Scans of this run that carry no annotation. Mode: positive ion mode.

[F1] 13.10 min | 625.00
(201.0468,14.16);(279.0936,13.90);(425.3601,34.52);(426.3634,7.93);(469.3865,97.71);(470.3900,25.78);(513.4125,100.00);(514.4161,27.49);(557.4386,30.08);(623.3754,18.70)

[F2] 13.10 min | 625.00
(201.0468,14.50);(279.0941,14.62);(425.3608,44.92);(426.3633,10.11);(469.3867,100.00);(470.3900,26.05);(513.4130,81.74);(514.4166,22.58);(557.4400,16.76);(623.3754,26.25)

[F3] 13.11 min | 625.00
(100.0758,9.70);(201.0466,17.26);(279.0938,16.59);(425.3601,54.49);(426.3626,11.66);(469.3860,100.00);(470.3893,25.63);(513.4127,63.28);(514.4156,15.81);(623.3751,40.36)

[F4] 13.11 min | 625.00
(100.0760,13.48);(201.0465,23.00);(279.0939,21.83);(425.3601,67.04);(426.3633,14.86);(469.3862,100.00);(470.3896,25.37);(513.4126,47.44);(514.4163,11.61);(623.3760,63.53)

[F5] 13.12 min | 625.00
(100.0761,19.51);(201.0468,33.11);(279.0940,32.30);(425.3599,76.37);(426.3632,17.03);(469.3861,96.39);(470.3893,21.53);(513.4130,38.48);(601.3643,16.56);(623.3758,100.00)

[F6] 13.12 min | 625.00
(100.0765,17.00);(201.0469,25.76);(279.0941,24.10);(425.3604,50.88);(429.3716,13.62);(448.3761,17.37);(469.3861,45.21);(513.4135,15.64);(601.3625,19.85);(623.3760,100.00)

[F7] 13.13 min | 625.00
(100.0758,15.69);(201.0466,23.38);(279.0930,22.99);(354.3730,21.64);(425.3602,30.32);(448.3763,23.11);(469.3854,21.26);(601.3624,24.73);(601.8640,16.92);(623.3755,100.00)

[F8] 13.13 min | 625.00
(100.0760,17.14);(201.0468,30.40);(279.0940,30.05);(354.3735,43.02);(425.3605,15.78);(448.3759,28.78);(601.3630,33.79);(601.8657,24.27);(620.8975,15.09);(623.3756,100.00)

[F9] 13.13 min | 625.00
(100.0760,18.77);(201.0468,25.76);(279.0938,25.78);(354.3736,69.38);(441.2983,18.75);(448.3758,32.81);(457.3506,16.98);(601.3630,47.17);(601.8643,31.47);(623.3759,100.00)

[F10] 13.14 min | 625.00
(100.0761,22.14);(201.0469,36.77);(279.0938,36.87);(354.3732,100.00);(355.3762,21.04);(441.2988,25.10);(448.3754,30.08);(601.3634,68.90);(601.8649,44.26);(623.3756,95.80)

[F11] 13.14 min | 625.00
(100.0762,20.43);(201.0464,30.86);(279.0936,29.17);(354.3736,100.00);(355.3773,23.55);(441.2977,24.30);(448.3755,18.84);(601.3632,72.61);(601.8649,48.88);(623.3761,66.65)

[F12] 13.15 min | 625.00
(100.0763,20.40);(201.0469,33.25);(279.0939,34.25);(354.3733,100.00);(355.3770,21.81);(441.2992,27.51);(589.4437,21.48);(601.3630,81.40);(601.8644,54.79);(623.3756,49.66)

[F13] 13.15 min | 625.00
(100.0760,23.47);(201.0471,44.38);(279.0938,46.92);(354.3738,100.00);(441.2992,34.94);(589.4430,23.99);(601.3633,95.65);(601.8654,64.45);(602.3667,22.53);(623.3762,36.67)

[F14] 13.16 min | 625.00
(100.0763,24.45);(201.0464,41.48);(279.0935,40.75);(354.3728,73.97);(441.2983,42.38);(589.4432,24.66);(601.3622,100.00);(601.8639,65.04);(602.3668,24.72);(623.3749,27.81)

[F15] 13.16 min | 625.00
(100.0757,25.88);(201.0470,50.15);(279.0936,47.92);(354.3733,46.51);(441.2990,40.84);(545.4161,26.25);(579.3494,33.42);(589.4425,31.93);(601.3634,100.00);(601.8644,67.14)

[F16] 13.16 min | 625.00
(100.0755,32.18);(201.0463,54.49);(279.0938,50.83);(441.2982,48.88);(545.4157,33.25);(579.3495,54.00);(579.8521,33.03);(589.4432,46.39);(601.3619,100.00);(601.8638,64.65)

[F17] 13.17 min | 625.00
(100.0760,42.02);(201.0469,68.51);(279.0933,59.96);(441.2986,69.58);(545.4165,43.90);(579.3494,76.76);(579.8516,47.00);(589.4426,56.54);(601.3632,100.00);(601.8644,63.18)

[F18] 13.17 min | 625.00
(100.0762,47.27);(201.0465,66.94);(279.0936,64.11);(441.2988,73.63);(545.4162,59.03);(579.3497,100.00);(579.8524,62.94);(589.4431,69.63);(601.3629,79.30);(601.8636,52.93)

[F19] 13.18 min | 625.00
(100.0763,42.36);(201.0464,71.63);(279.0938,71.19);(441.2988,82.18);(457.3497,40.53);(545.4155,63.23);(579.3489,100.00);(579.8518,69.38);(589.4425,75.24);(601.3626,52.83)

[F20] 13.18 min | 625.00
(100.0758,43.07);(201.0466,70.07);(279.0939,73.14);(441.2988,76.71);(457.3505,38.23);(545.4160,66.75);(579.3491,100.00);(579.8504,59.18);(589.4433,78.22);(601.3635,36.06)

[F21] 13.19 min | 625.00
(58.0289,31.59);(100.0760,92.63);(201.0471,64.11);(279.0940,69.19);(441.2999,91.99);(457.3522,38.38);(545.4200,62.30);(579.3517,100.00);(579.8551,65.28);(589.4452,60.84)

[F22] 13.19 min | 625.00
(100.0761,43.87);(201.0463,70.02);(279.0938,66.11);(441.2984,100.00);(457.3490,40.55);(501.3866,28.17);(545.4164,67.92);(579.3508,84.08);(579.8517,48.44);(589.4429,76.12)

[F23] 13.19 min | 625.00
(100.0756,37.48);(201.0465,58.94);(279.0937,66.36);(441.2992,100.00);(457.3499,37.84);(545.4165,65.92);(557.3351,28.32);(579.3503,61.57);(579.8519,34.79);(589.4431,77.15)

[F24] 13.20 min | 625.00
(100.0756,40.60);(201.0469,67.09);(279.0932,60.01);(387.2742,42.80);(441.2985,100.00);(457.3500,35.86);(545.4163,63.04);(557.3366,32.81);(579.3503,44.58);(589.4437,69.73)

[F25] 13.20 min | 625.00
(100.0760,39.01);(201.0463,64.21);(279.0938,69.53);(387.2739,58.45);(441.2986,100.00);(457.3501,37.28);(545.4172,59.52);(557.3376,35.13);(579.3499,27.15);(589.4438,70.21)

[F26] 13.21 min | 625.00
(100.0759,38.65);(201.0465,63.18);(279.0934,65.19);(355.0698,37.33);(387.2742,85.84);(441.2993,100.00);(457.3498,39.82);(545.4163,59.86);(557.3369,40.53);(589.4431,80.47)

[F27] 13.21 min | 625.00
(100.0762,37.33);(201.0467,61.67);(279.0938,58.01);(355.0695,52.69);(369.2645,39.16);(387.2742,100.00);(441.2989,90.92);(545.4167,55.66);(557.3365,39.70);(589.4430,77.15)

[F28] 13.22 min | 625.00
(201.0466,51.51);(279.0943,48.32);(355.0701,67.92);(369.2636,41.94);(371.1011,49.85);(387.2742,100.00);(429.0899,43.55);(441.2994,86.82);(545.4164,55.32);(589.4440,77.05)

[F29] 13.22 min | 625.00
(201.0466,55.03);(279.0939,54.30);(355.0701,75.68);(369.2640,45.00);(371.1012,55.27);(387.2740,100.00);(429.0891,47.14);(441.2995,72.22);(545.4168,53.12);(589.4432,68.31)

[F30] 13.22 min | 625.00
(201.0470,46.61);(279.0939,45.36);(341.0180,46.41);(355.0703,79.05);(371.1017,64.75);(387.2740,100.00);(429.0887,51.03);(441.2997,83.06);(545.4168,57.32);(589.4435,77.49)

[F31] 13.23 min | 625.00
(201.0468,57.67);(279.0942,58.54);(341.0181,53.96);(355.0702,85.25);(371.1013,71.00);(387.2740,100.00);(429.0891,53.91);(441.2999,92.63);(545.4166,66.41);(589.4436,86.96)

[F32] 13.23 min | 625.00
(201.0464,55.47);(279.0940,58.01);(340.3573,80.03);(355.0708,87.74);(371.1012,60.21);(387.2737,87.70);(429.0898,54.74);(441.2989,100.00);(545.4171,75.10);(589.4438,99.66)

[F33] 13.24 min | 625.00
(201.0467,30.44);(279.0936,31.13);(340.3577,100.00);(355.0703,34.69);(371.1013,24.51);(387.2743,31.98);(441.2989,59.42);(523.4721,36.84);(545.4169,43.99);(589.4435,56.69)

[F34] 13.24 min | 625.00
(201.0466,15.30);(279.0937,18.19);(284.2952,12.04);(340.3575,100.00);(341.3611,23.83);(355.0703,13.95);(441.2995,34.25);(523.4721,23.84);(545.4167,24.66);(589.4429,32.15)

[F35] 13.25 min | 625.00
(201.0469,11.91);(279.0935,11.81);(284.2955,19.36);(340.3578,100.00);(341.3614,23.44);(366.3741,16.47);(441.2999,21.14);(523.4727,15.67);(545.4173,16.58);(589.4442,20.67)

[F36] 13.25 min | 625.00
(201.0468,7.60);(279.0943,8.35);(284.2952,30.57);(340.3578,100.00);(341.3613,23.73);(366.3735,27.47);(441.2992,17.63);(523.4727,12.29);(545.4173,12.66);(589.4439,16.48)

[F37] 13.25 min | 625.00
(284.2951,49.34);(285.2983,9.65);(340.3576,100.00);(341.3612,23.43);(366.3732,44.58);(367.3772,11.12);(441.2986,18.01);(523.4716,9.80);(545.4172,10.91);(589.4434,14.09)

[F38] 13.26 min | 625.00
(279.0945,8.39);(284.2953,84.28);(285.2985,16.55);(340.3577,100.00);(341.3611,22.11);(366.3734,74.95);(367.3768,19.62);(441.2991,17.71);(545.4166,12.26);(589.4435,14.62)

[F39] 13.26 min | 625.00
(279.0944,6.61);(284.2954,100.00);(285.2987,19.70);(340.3579,71.78);(341.3617,15.82);(366.3735,90.77);(367.3773,22.56);(441.2987,19.20);(545.4175,10.33);(589.4440,11.77)

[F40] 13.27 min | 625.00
(201.0466,5.37);(284.2953,100.00);(285.2988,19.21);(340.3577,41.53);(341.3608,9.14);(366.3734,90.04);(367.3770,22.73);(441.2984,16.10);(545.4174,8.65);(589.4439,10.01)

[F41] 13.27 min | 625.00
(201.0467,5.42);(279.0937,5.30);(284.2952,100.00);(285.2985,19.07);(340.3575,25.05);(366.3730,91.94);(367.3767,23.50);(441.2985,15.54);(545.4170,8.45);(589.4437,9.66)

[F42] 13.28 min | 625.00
(201.0471,6.65);(279.0944,7.19);(284.2956,100.00);(285.2989,19.07);(340.3581,15.60);(366.3739,93.60);(367.3776,23.51);(441.2995,19.59);(545.4179,9.51);(589.4450,11.32)

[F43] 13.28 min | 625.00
(201.0468,9.16);(279.0938,8.70);(284.2950,100.00);(285.2983,18.75);(340.3573,9.63);(366.3732,95.46);(367.3766,23.34);(441.2990,24.08);(545.4168,12.18);(589.4437,16.87)

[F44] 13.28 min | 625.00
(149.0234,14.18);(201.0462,15.30);(279.0937,16.93);(284.2950,100.00);(285.2983,17.69);(366.3730,95.65);(367.3762,22.12);(441.2991,39.82);(545.4171,20.30);(589.4431,28.03)

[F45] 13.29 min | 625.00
(149.0234,25.46);(201.0467,28.37);(279.0935,25.07);(284.2950,100.00);(366.3731,99.51);(367.3766,23.50);(441.2990,70.41);(501.3844,19.97);(545.4169,39.09);(589.4435,54.20)

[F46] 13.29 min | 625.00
(100.0763,31.18);(149.0235,37.79);(201.0470,43.65);(279.0940,44.51);(284.2950,66.16);(366.3735,74.41);(441.2990,100.00);(501.3839,31.71);(545.4173,63.67);(589.4436,88.72)

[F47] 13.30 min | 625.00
(100.0760,33.57);(149.0234,38.92);(201.0466,49.02);(279.0935,47.02);(366.3730,43.33);(441.2992,97.31);(501.3837,37.38);(545.4169,74.07);(589.4438,100.00);(590.4474,31.08)

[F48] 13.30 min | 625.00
(100.0761,38.94);(149.0233,38.40);(201.0462,49.07);(279.0939,49.02);(366.3732,34.38);(441.2991,93.55);(501.3829,36.16);(545.4164,73.97);(589.4438,100.00);(590.4478,31.01)

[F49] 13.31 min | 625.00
(100.0756,35.69);(149.0236,40.04);(201.0462,54.39);(279.0938,56.93);(366.3737,39.04);(441.2991,72.27);(501.3829,38.92);(545.4166,86.43);(589.4431,100.00);(590.4471,32.32)

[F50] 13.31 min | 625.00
(100.0759,37.33);(149.0237,38.43);(201.0465,52.15);(279.0935,50.59);(366.3734,41.82);(441.2994,74.95);(501.3844,42.07);(545.4166,83.74);(589.4434,100.00);(590.4465,32.50)

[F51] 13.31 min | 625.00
(100.0760,39.23);(149.0233,41.80);(201.0465,56.79);(279.0944,56.10);(366.3732,40.53);(441.2993,70.56);(501.3841,42.90);(545.4161,83.94);(589.4435,100.00);(590.4454,29.08)

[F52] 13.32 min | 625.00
(100.0760,39.43);(149.0233,42.80);(201.0468,63.23);(279.0932,55.57);(366.3731,37.45);(441.2996,81.10);(501.3840,50.44);(545.4169,94.14);(589.4429,100.00);(590.4479,31.79)

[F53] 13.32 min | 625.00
(100.0765,45.75);(149.0235,53.76);(201.0466,64.01);(279.0939,66.75);(441.2998,92.72);(501.3844,49.12);(545.4169,89.79);(589.4436,100.00);(590.4485,31.32);(621.4327,27.29)

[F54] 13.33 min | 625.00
(100.0761,48.80);(149.0234,60.94);(201.0466,75.59);(279.0936,76.76);(441.2998,100.00);(501.3838,54.35);(545.4164,93.80);(546.4213,30.08);(589.4432,96.83);(590.4471,35.08)

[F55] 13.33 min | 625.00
(100.0762,49.37);(149.0237,60.35);(201.0467,63.57);(279.0937,63.04);(441.2985,100.00);(501.3838,57.86);(545.4168,89.16);(589.4431,94.04);(590.4474,27.86);(621.4323,28.12)

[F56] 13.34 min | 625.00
(100.0763,51.56);(149.0239,64.79);(201.0464,65.53);(279.0938,65.43);(441.2995,100.00);(501.3833,50.10);(545.4164,74.71);(589.4434,85.35);(603.3151,27.44);(621.4324,32.71)

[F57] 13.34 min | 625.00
(100.0762,46.83);(149.0236,66.60);(201.0467,86.04);(279.0943,90.09);(441.2995,100.00);(501.3835,55.66);(545.4166,78.86);(589.4443,87.74);(603.3162,29.39);(621.4326,42.26)

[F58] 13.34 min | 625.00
(100.0762,54.39);(149.0237,64.16);(201.0473,81.69);(279.0940,66.55);(441.2990,100.00);(501.3824,55.96);(545.4163,78.91);(589.4438,89.36);(603.3154,31.13);(621.4332,48.54)

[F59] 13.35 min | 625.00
(100.0759,46.02);(149.0233,60.11);(201.0466,75.34);(227.2013,31.84);(279.0938,76.51);(441.2995,100.00);(501.3834,55.81);(545.4169,76.56);(589.4445,83.40);(621.4339,58.50)

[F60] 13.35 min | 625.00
(100.0761,50.05);(149.0237,64.70);(201.0466,71.39);(279.0943,72.17);(441.2984,100.00);(493.3505,48.66);(501.3806,62.35);(545.4163,73.68);(589.4431,80.22);(621.4337,83.79)

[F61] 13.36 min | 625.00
(149.0235,60.50);(201.0467,80.13);(279.0934,76.12);(327.2535,56.45);(441.2992,90.19);(493.3506,56.74);(501.3817,62.35);(545.4162,69.34);(589.4436,72.22);(621.4335,100.00)

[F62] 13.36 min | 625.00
(149.0237,49.49);(201.0468,63.53);(279.0938,54.83);(327.2533,63.18);(441.2990,73.93);(493.3497,49.58);(501.3802,59.91);(545.4147,59.42);(589.4431,51.56);(621.4334,100.00)

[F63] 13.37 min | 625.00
(201.0464,60.06);(227.2004,42.65);(279.0933,61.57);(327.2531,58.35);(441.2985,52.34);(493.3501,40.62);(501.3785,48.80);(545.4133,52.25);(589.4429,40.67);(621.4326,100.00)

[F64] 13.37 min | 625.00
(201.0468,51.37);(227.2005,33.20);(279.0935,53.42);(327.2531,47.05);(415.3054,40.28);(441.2990,48.14);(493.3498,31.40);(501.3789,44.53);(545.4141,43.53);(621.4332,100.00)

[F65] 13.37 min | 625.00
(201.0464,45.61);(227.2002,30.03);(279.0934,47.49);(327.2531,38.62);(415.3050,44.29);(441.2979,41.55);(501.3796,40.33);(545.4114,39.50);(621.4326,100.00);(622.4366,33.18)

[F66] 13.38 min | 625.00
(100.0761,31.91);(201.0466,47.49);(279.0938,49.12);(327.2536,30.81);(415.3052,41.24);(441.2992,34.91);(501.3799,36.01);(545.4103,39.06);(621.4330,100.00);(622.4376,33.67)

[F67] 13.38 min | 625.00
(100.0763,37.96);(201.0468,58.45);(227.2008,34.35);(279.0940,57.86);(415.3052,31.81);(441.2989,32.40);(501.3796,28.56);(545.4092,32.30);(621.4340,100.00);(622.4377,34.67)

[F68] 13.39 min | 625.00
(100.0760,34.96);(149.0239,19.87);(201.0468,55.42);(227.2012,40.19);(279.0939,54.93);(415.3058,23.47);(441.2994,25.24);(545.4097,27.20);(621.4335,100.00);(622.4371,28.71)

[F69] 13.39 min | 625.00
(100.0759,39.50);(149.0238,21.88);(201.0465,55.86);(227.2009,52.49);(279.0933,53.22);(441.2980,23.21);(501.3796,19.46);(545.4086,27.20);(621.4332,100.00);(622.4365,33.13)

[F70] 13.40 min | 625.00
(100.0758,36.38);(149.0238,18.86);(201.0467,51.66);(227.2011,61.13);(279.0937,51.61);(441.2979,20.96);(501.3809,16.24);(545.4055,22.41);(621.4326,100.00);(622.4376,33.18)

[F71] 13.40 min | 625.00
(100.0758,36.43);(149.0236,19.65);(201.0468,51.86);(227.2014,60.60);(279.0936,47.12);(441.2994,19.15);(545.4067,21.19);(608.3723,17.18);(621.4330,100.00);(622.4377,32.50)

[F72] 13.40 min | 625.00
(100.0760,30.76);(149.0239,14.36);(201.0462,44.58);(227.2008,52.05);(279.0935,47.27);(327.2539,16.47);(441.2979,15.47);(545.4072,16.78);(621.4334,100.00);(622.4366,29.39)

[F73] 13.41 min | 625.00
(100.0763,30.22);(149.0237,13.61);(201.0470,41.16);(227.2008,40.41);(279.0941,42.41);(327.2537,16.83);(441.2990,13.29);(545.4063,16.60);(621.4331,100.00);(622.4368,31.98)

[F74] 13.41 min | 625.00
(100.0761,28.22);(149.0234,14.54);(201.0467,40.84);(227.2008,30.64);(279.0936,37.92);(327.2533,18.41);(441.2999,13.38);(545.4059,15.27);(621.4330,100.00);(622.4371,32.62)

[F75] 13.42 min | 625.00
(58.0294,25.71);(100.0760,66.99);(201.0467,40.77);(227.2009,26.20);(279.0944,49.37);(327.2539,15.77);(441.2997,13.15);(545.4089,13.72);(621.4346,100.00);(622.4394,33.67)

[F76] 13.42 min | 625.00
(100.0755,29.15);(201.0464,40.55);(227.2008,37.01);(279.0936,41.43);(327.2532,18.14);(441.2978,10.94);(443.3344,10.36);(545.4045,15.39);(621.4336,100.00);(622.4366,32.74)

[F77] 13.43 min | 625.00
(100.0759,30.13);(149.0233,10.33);(201.0469,44.78);(227.2007,42.55);(279.0940,43.58);(327.2539,17.41);(443.3346,10.14);(545.4044,15.16);(621.4340,100.00);(622.4376,32.35)

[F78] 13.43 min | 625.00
(100.0757,32.40);(201.0464,45.34);(227.2009,59.91);(279.0934,41.33);(327.2529,17.64);(441.2991,9.56);(443.3345,10.60);(545.4026,15.04);(621.4329,100.00);(622.4366,33.42)

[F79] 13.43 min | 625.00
(100.0759,39.45);(149.0238,11.08);(201.0465,56.79);(227.2008,84.77);(279.0934,55.86);(327.2530,19.87);(443.3335,12.61);(545.4039,19.09);(621.4336,100.00);(622.4366,32.74)

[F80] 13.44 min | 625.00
(100.0759,43.46);(201.0468,55.22);(227.2012,100.00);(228.2040,11.88);(279.0937,56.93);(327.2542,16.11);(443.3353,14.09);(545.4041,20.73);(621.4330,81.01);(622.4354,25.44)

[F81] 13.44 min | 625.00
(100.0757,51.51);(201.0466,87.11);(227.2010,100.00);(279.0942,85.50);(327.2535,17.50);(387.2757,15.88);(537.4891,23.51);(545.4033,28.27);(621.4336,78.71);(622.4366,23.17)

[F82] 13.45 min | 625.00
(100.0759,46.41);(201.0466,100.00);(227.2009,81.45);(279.0936,87.01);(299.2585,17.75);(387.2740,18.10);(537.4875,35.21);(545.4024,29.79);(621.4323,52.34);(622.4357,17.22)

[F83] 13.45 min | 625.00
(100.0762,78.61);(201.0464,98.14);(227.2012,97.36);(279.0940,100.00);(299.2583,35.69);(313.2747,34.89);(387.2745,36.45);(537.4877,80.76);(545.4028,42.85);(621.4330,72.80)

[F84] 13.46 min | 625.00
(100.0758,69.73);(201.0465,100.00);(227.2012,69.19);(279.0935,91.06);(299.2589,42.70);(313.2735,39.16);(387.2741,31.37);(537.4881,93.07);(545.4022,44.58);(621.4321,59.42)

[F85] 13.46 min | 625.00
(100.0760,57.91);(201.0463,87.60);(227.2014,74.90);(279.0937,81.05);(299.2582,43.43);(313.2747,42.63);(537.4880,100.00);(538.4895,27.61);(545.4035,38.96);(621.4327,51.22)

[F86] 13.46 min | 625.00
(100.0761,57.32);(201.0468,72.36);(227.2011,87.65);(279.0940,69.29);(299.2585,46.34);(313.2738,37.89);(537.4879,100.00);(538.4908,31.71);(545.4025,29.49);(621.4333,51.37)

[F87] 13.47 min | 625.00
(100.0759,57.18);(201.0464,74.85);(227.2010,100.00);(279.0935,74.32);(299.2583,42.41);(313.2737,39.79);(537.4870,96.04);(538.4905,29.83);(545.4020,29.30);(621.4338,50.54)

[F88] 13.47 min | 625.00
(100.0761,45.65);(201.0464,53.76);(227.2005,100.00);(279.0937,59.42);(299.2588,32.59);(313.2744,28.96);(537.4871,66.60);(538.4924,21.26);(589.4282,21.79);(621.4312,38.87)

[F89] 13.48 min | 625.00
(100.0758,43.68);(201.0462,54.79);(227.2008,100.00);(279.0935,57.42);(299.2582,21.62);(313.2739,22.30);(537.4875,51.46);(545.4032,15.32);(589.4282,20.00);(621.4318,33.30)

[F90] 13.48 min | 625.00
(98.9845,20.17);(100.0760,51.86);(201.0466,60.06);(227.2008,100.00);(279.0936,59.13);(299.2589,17.72);(313.2735,16.74);(537.4890,44.53);(589.4303,21.40);(621.4333,34.11)

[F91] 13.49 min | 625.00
(98.9843,37.65);(100.0762,58.64);(201.0464,75.63);(227.2007,100.00);(279.0938,74.07);(313.2744,16.52);(457.3463,24.28);(537.4872,36.21);(589.4296,26.64);(621.4338,32.25)

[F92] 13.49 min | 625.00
(98.9845,74.71);(100.0759,75.98);(201.0465,100.00);(227.2007,77.44);(279.0934,91.16);(387.2738,20.39);(457.3464,39.65);(537.4880,28.30);(589.4297,34.23);(621.4335,33.06)

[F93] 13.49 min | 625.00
(98.9842,95.46);(100.0760,75.49);(117.0917,21.12);(201.0466,100.00);(227.2005,62.55);(279.0933,90.62);(387.2741,29.32);(457.3455,50.39);(537.4894,24.63);(589.4289,31.47)

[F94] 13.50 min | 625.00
(98.9844,100.00);(100.0757,72.22);(201.0464,85.69);(227.2007,55.32);(279.0931,90.33);(387.2745,33.98);(443.3360,21.35);(457.3456,45.70);(537.4894,21.26);(589.4296,30.93)

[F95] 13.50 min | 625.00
(98.9844,100.00);(100.0758,75.15);(117.0916,21.37);(201.0469,91.55);(227.2010,67.19);(279.0943,87.21);(387.2746,38.26);(443.3351,23.10);(457.3449,45.12);(589.4302,32.52)

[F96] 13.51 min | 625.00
(98.9841,88.18);(100.0761,78.03);(117.0915,20.23);(201.0466,100.00);(227.2005,94.78);(279.0932,97.27);(387.2728,42.09);(457.3452,41.43);(537.4873,19.71);(589.4306,40.45)

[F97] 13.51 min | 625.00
(98.9843,58.20);(100.0759,72.61);(117.0918,19.49);(175.1331,19.13);(201.0468,89.60);(227.2010,100.00);(279.0936,91.31);(387.2743,35.91);(457.3460,26.88);(589.4294,30.18)

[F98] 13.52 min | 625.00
(98.9847,29.44);(100.0761,58.40);(117.0907,15.75);(133.0869,16.08);(201.0467,77.00);(227.2008,100.00);(279.0937,77.78);(387.2730,22.96);(457.3473,17.99);(589.4303,28.42)

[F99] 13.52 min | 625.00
(98.9851,17.05);(100.0758,53.76);(117.0911,15.23);(175.1331,15.89);(201.0466,72.95);(227.2008,100.00);(279.0931,75.05);(387.2747,17.54);(457.3484,15.49);(589.4283,30.05)

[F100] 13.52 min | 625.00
(100.0760,63.82);(117.0911,16.14);(133.0861,15.93);(175.1328,13.79);(201.0466,78.37);(227.2012,100.00);(279.0942,80.52);(387.2754,13.70);(443.3357,15.83);(589.4288,29.76)

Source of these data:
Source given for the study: cover crops
Study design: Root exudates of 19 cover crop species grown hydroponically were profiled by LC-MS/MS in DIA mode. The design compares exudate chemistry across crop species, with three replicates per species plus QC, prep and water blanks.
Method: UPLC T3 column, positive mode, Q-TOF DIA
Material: root exudate
Setting: hydroponic
Study: CoverCrop RootExudates LCMS/MS DIA
